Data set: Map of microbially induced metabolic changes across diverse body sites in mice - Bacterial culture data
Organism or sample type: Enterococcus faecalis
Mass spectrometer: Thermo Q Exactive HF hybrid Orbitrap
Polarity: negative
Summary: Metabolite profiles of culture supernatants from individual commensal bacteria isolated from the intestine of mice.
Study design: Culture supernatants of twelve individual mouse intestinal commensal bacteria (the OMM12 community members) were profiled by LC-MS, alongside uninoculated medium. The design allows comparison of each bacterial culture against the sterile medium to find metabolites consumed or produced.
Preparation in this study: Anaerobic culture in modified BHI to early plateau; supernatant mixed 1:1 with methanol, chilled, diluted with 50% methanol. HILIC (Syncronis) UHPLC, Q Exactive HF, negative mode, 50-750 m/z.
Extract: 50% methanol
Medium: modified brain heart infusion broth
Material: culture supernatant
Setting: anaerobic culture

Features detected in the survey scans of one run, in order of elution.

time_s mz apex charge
408 482.296 6.2e4 1
408 394.745 3.4e4 -
408 454.700 2.5e4 -
408 452.703 2.5e4 -
408 396.742 2.4e4 -
408 412.716 2.0e4 -
408 204.042 2.0e4 -
408 525.246 1.2e4 -
408 259.082 1.1e4 -
408 336.787 9.7e4 -
408 294.802 6.7e4 -
408 302.834 6.0e4 -
408 222.867 5.9e4 -
408 292.805 5.4e4 -
408 334.790 4.4e4 -
408 344.818 4.3e4 -
408 348.812 3.0e4 -
408 296.799 2.9e4 -
408 489.269 2.7e4 -
408 410.719 2.6e4 -
408 366.178 2.4e4 -
408 282.822 2.3e4 -
408 392.748 2.2e4 -
408 362.789 2.0e4 -
408 557.315 2.0e4 -
408 470.674 1.7e4 -
408 402.777 1.6e4 -
408 237.100 1.6e4 -
408 340.781 1.4e4 -
408 408.722 1.3e4 -
408 456.697 1.2e4 -
408 318.808 1.1e4 -
408 528.633 1.1e4 -
409 92.911 6.7e4 -
409 330.202 4.9e4 -
409 338.784 4.6e4 -
409 236.844 3.9e4 -
409 420.748 1.9e4 -
409 257.077 1.4e4 -
409 364.786 1.3e4 -
409 357.213 1.3e4 -
409 398.739 1.2e4 -
409 460.735 1.0e4 -
410 417.216 6.6e4 1
410 346.815 5.7e4 -
410 113.007 5.4e4 -
410 453.192 3.1e4 -
410 404.774 2.7e4 -
410 406.771 2.1e4 -
410 235.108 1.9e4 -
410 633.322 1.7e4 -
410 462.732 1.6e4 -
410 472.761 1.4e4 -
410 141.967 1.2e4 -
410 455.189 1.2e4 -
410 450.706 1.2e4 -
410 517.184 1.1e4 -
410 475.174 1.0e4 -
410 474.758 1.0e4 -
410 257.956 7.8e4 -
410 290.854 6.0e4 -
410 419.205 5.7e4 1
410 372.818 3.1e4 -
410 232.896 3.0e4 -
410 414.803 2.7e4 -
410 499.145 2.3e4 -
410 174.864 2.2e4 -
410 428.779 1.8e4 -
410 488.735 1.3e4 -
410 130.874 1.2e4 -
410 446.020 1.1e4 -
410 306.844 1.1e4 -
410 432.773 1.1e4 -
410 498.764 1.1e4 -
410 418.751 1.0e4 -
410 478.706 1.0e4 -
411 188.045 6.3e4 -
411 267.984 2.6e4 -
411 190.042 2.0e4 -
411 164.909 1.8e4 -
411 112.976 1.3e4 -
411 464.729 1.0e4 -
411 265.987 9.9e4 -
411 112.963 9.0e4 -
411 441.186 7.2e4 1
411 364.197 4.6e4 -
411 246.872 3.3e4 -
411 92.944 3.1e4 -
411 412.806 2.1e4 -
411 438.808 2.1e4 -
411 318.119 2.0e4 -
411 170.079 1.9e4 -
411 501.142 1.8e4 -
411 186.917 1.8e4 -
411 351.076 1.6e4 -
411 416.800 1.3e4 -
411 74.962 1.1e4 -
412 225.060 1.0e5 1
412 459.226 1.0e5 1
412 451.215 8.4e4 1
412 283.162 7.4e4 -
412 279.108 7.0e4 1
412 312.863 6.9e4 -
412 366.873 6.9e4 -
412 146.982 6.8e4 -
412 356.844 6.5e4 -
412 354.847 6.2e4 -
412 556.311 5.6e4 -
412 314.860 5.2e4 -
412 293.149 4.8e4 1
412 422.834 3.4e4 -
412 296.064 3.0e4 -
412 102.976 2.9e4 -
412 586.239 2.9e4 1
412 300.883 2.4e4 -
412 370.821 2.2e4 -
412 148.979 2.2e4 -
412 358.841 2.0e4 -
412 492.818 1.9e4 -
412 519.202 1.8e4 -
412 430.776 1.8e4 -
412 104.961 1.7e4 -
412 509.173 1.7e4 -
412 415.200 1.5e4 -
412 506.795 1.4e4 -
412 480.793 1.1e4 -
412 426.828 1.1e4 -
412 104.973 1.0e4 -
412 89.040 1.0e4 -
412 130.114 1.0e4 -
413 254.904 9.3e4 -
413 388.062 5.3e4 1
413 432.863 4.9e4 -
413 380.850 4.7e4 -
413 157.870 3.7e4 -
413 424.831 3.2e4 -
413 248.886 2.8e4 -
413 382.847 2.5e4 -
413 102.937 2.4e4 -
413 440.805 2.3e4 -
413 92.920 2.3e4 -
413 456.049 1.9e4 -
413 490.821 1.8e4 -
413 482.790 1.6e4 -
413 508.792 1.4e4 -
413 368.870 1.2e4 -
413 324.019 1.2e4 -
413 459.993 1.1e4 -
413 298.061 1.1e4 -
413 298.941 1.0e4 -
413 316.873 3.1e4 -
413 150.055 1.7e4 -
413 179.055 1.5e4 -
413 518.821 1.4e4 -
413 112.975 1.1e4 -
413 250.883 1.1e4 -
413 302.161 1.1e4 -
413 560.806 1.0e4 -
414 113.007 6.7e4 -
414 324.888 4.3e4 -
414 434.860 3.5e4 -
414 448.837 3.0e4 -
414 159.868 2.9e4 -
414 500.850 2.8e4 -
414 256.901 2.5e4 -
414 450.834 2.0e4 -
414 502.847 1.8e4 -
414 516.824 1.6e4 -
414 584.811 1.5e4 -
414 568.837 1.3e4 -
414 318.870 1.2e4 -
414 452.847 1.2e4 -
414 570.834 1.1e4 -
414 528.850 1.1e4 -
414 474.839 1.0e4 -
414 654.226 1.0e4 -
415 134.865 1.0e5 -
415 384.860 2.7e4 -
415 112.976 1.6e4 -
415 112.995 1.4e4 -
415 510.879 5.2e4 1
415 458.866 5.2e4 -
415 526.853 3.2e4 -
415 180.066 2.3e4 -
415 392.876 2.2e4 -
415 460.863 1.7e4 -
415 229.155 1.4e4 -
415 392.006 1.1e4 -
415 580.863 1.1e4 -
416 390.879 6.6e4 -
416 578.866 2.8e4 -
416 594.840 2.2e4 -
416 192.928 2.1e4 -
416 527.213 1.8e4 -
416 338.865 1.5e4 -
416 303.971 1.3e4 -
416 406.852 1.0e4 -
416 602.052 1.0e4 -
416 274.021 1.0e4 -
417 266.061 8.6e4 1
417 596.267 7.7e4 1
417 334.048 5.1e4 1
417 402.035 5.0e4 -
417 344.003 3.6e4 -
417 470.022 3.1e4 -
417 361.105 3.1e4 -
417 411.990 2.8e4 -
417 664.255 2.4e4 1
417 360.972 1.6e4 -
417 605.997 1.5e4 -
417 254.161 1.4e4 -
417 350.022 1.3e4 -
417 214.048 1.2e4 -
417 429.092 1.1e4 -
417 485.996 1.0e4 -
417 732.242 1.0e4 -
417 196.946 7.9e4 -
417 130.957 5.0e4 -
417 159.869 4.0e4 -
417 348.894 3.4e4 -
417 488.059 3.0e4 -
417 416.881 2.9e4 -
417 484.868 2.5e4 -
417 224.998 2.3e4 -
417 280.907 2.0e4 -
417 299.918 1.9e4 -
417 538.009 1.6e4 -
417 216.134 1.3e4 -
417 556.046 1.2e4 -
417 615.952 1.1e4 -
418 536.882 7.0e4 1
418 588.895 5.5e4 -
418 604.869 3.9e4 -
418 479.977 2.0e4 -
418 552.855 1.9e4 -
418 656.882 1.7e4 -
418 129.975 1.7e4 -
418 337.098 1.5e4 -
418 547.965 1.2e4 -
418 662.827 1.0e4 -
419 292.985 2.6e4 -
419 181.965 1.1e4 -
419 191.994 9.8e4 -
419 259.981 2.3e4 -
419 327.968 2.1e4 -
419 79.957 1.1e4 -
421 159.869 4.7e4 -
421 334.176 1.9e4 -
421 151.996 1.5e4 -
421 672.856 1.5e4 -
421 395.955 1.3e4 -
421 287.970 1.1e4 -
421 331.106 7.9e4 -
421 423.017 7.5e4 1
421 329.027 4.7e4 -
421 491.004 4.6e4 1
421 261.040 4.3e4 -
421 344.217 3.5e4 -
421 269.111 3.3e4 -
421 611.004 3.2e4 -
421 346.061 2.8e4 -
421 397.014 2.5e4 -
421 410.863 2.4e4 -
421 112.977 2.2e4 -
421 225.063 1.9e4 -
421 331.024 1.9e4 -
421 678.992 1.6e4 -
421 626.978 1.6e4 -
421 414.049 1.5e4 -
421 530.863 1.4e4 -
421 309.024 1.3e4 -
421 194.891 1.2e4 -
421 478.850 1.2e4 -
421 345.001 1.1e4 -
421 506.978 1.0e4 -
422 355.030 1.0e5 1
422 543.017 5.2e4 1
422 349.011 3.9e4 -
422 429.152 3.5e4 1
422 293.050 3.0e4 1
422 416.998 2.8e4 -
422 558.991 2.8e4 1
422 497.139 2.5e4 -
422 488.187 2.2e4 -
422 465.001 1.9e4 -
422 484.985 1.6e4 -
422 263.037 1.3e4 -
422 556.174 1.3e4 -
422 565.127 1.3e4 -
422 116.050 1.2e4 -
422 694.965 1.1e4 -
422 112.979 1.0e4 -
422 552.973 1.0e4 -
423 84.990 8.3e4 -
423 192.928 2.9e4 -
423 376.186 2.9e4 1
423 534.065 2.3e4 -
424 462.876 3.4e4 -
424 112.995 1.4e4 -
424 471.280 2.4e4 1
424 112.993 1.6e4 -
424 101.024 1.0e4 -
425 84.990 7.8e4 -
425 239.076 3.6e4 -
425 249.807 2.8e4 -
426 112.962 3.3e4 -
426 112.975 1.8e4 -
426 113.007 1.1e5 -
426 112.963 5.6e4 -
426 112.977 2.2e4 -
426 273.988 1.4e4 -
426 129.962 1.2e4 -
426 569.255 1.1e4 -
427 419.991 8.2e4 1
427 401.196 4.6e4 1
427 487.979 4.2e4 1
427 367.978 3.5e4 -
427 361.960 3.1e4 -
427 206.001 2.9e4 -
427 435.965 2.6e4 -
427 260.056 2.5e4 -
427 397.018 2.4e4 -
427 555.966 2.2e4 -
427 356.138 2.2e4 -
427 342.875 2.0e4 -
427 387.062 2.0e4 -
427 503.953 1.8e4 -
427 497.934 1.5e4 -
427 288.122 1.5e4 -
427 345.119 1.3e4 -
427 318.148 1.3e4 -
427 571.940 1.2e4 -
427 455.049 1.0e4 -
428 293.973 7.3e4 1
428 319.075 7.2e4 1
428 232.004 7.1e4 -
428 299.113 5.3e4 1
428 420.072 3.5e4 -
428 299.991 2.5e4 -
428 429.947 1.9e4 -
428 551.317 1.5e4 1
428 646.255 1.2e4 -
428 341.975 1.1e4 -
428 623.953 1.1e4 -
428 100.040 1.0e4 -
428 233.095 1.0e4 -
428 400.086 1.8e4 -
428 429.216 1.6e4 -
428 188.035 1.2e4 -
428 149.042 1.1e4 -
428 357.213 1.0e4 -
429 352.085 3.4e4 -
429 482.051 1.9e4 -
429 256.919 1.2e4 -
430 331.106 9.8e4 -
430 466.077 7.0e4 -
430 113.007 6.5e4 -
430 331.103 5.1e4 -
430 192.928 3.3e4 -
430 260.915 1.7e4 -
430 112.977 1.3e4 -
430 248.079 1.3e4 -
430 409.309 1.1e4 -
430 112.993 2.1e4 -
430 364.186 1.9e4 -
430 239.103 1.2e4 -
431 112.963 8.7e4 -
431 113.008 6.0e4 -
431 157.869 1.7e4 1
433 112.995 1.4e4 -
434 113.007 6.8e4 -
434 112.977 1.4e4 -
435 249.807 7.0e4 -
435 105.960 4.4e4 -
435 261.123 3.2e4 -
435 228.797 1.3e4 -
435 320.160 1.2e4 -
435 147.938 1.1e4 -
436 316.186 5.3e4 1
436 402.116 2.7e4 -
436 112.962 1.6e4 -
436 399.090 1.5e4 -
436 215.103 1.0e4 -
436 384.173 1.0e4 -
436 112.963 7.4e4 -
436 191.928 1.9e4 -
436 85.999 1.5e4 -
436 112.977 1.1e4 -
437 430.027 1.3e4 -
438 316.737 6.4e4 -
438 318.736 3.1e4 -
438 391.197 1.5e4 -
438 357.213 1.2e4 -
438 277.118 1.2e4 -
439 188.932 5.3e4 -
439 431.228 2.4e4 1
439 455.100 1.3e4 -
439 102.948 9.9e4 -
439 112.963 5.4e4 -
439 372.212 3.3e4 1
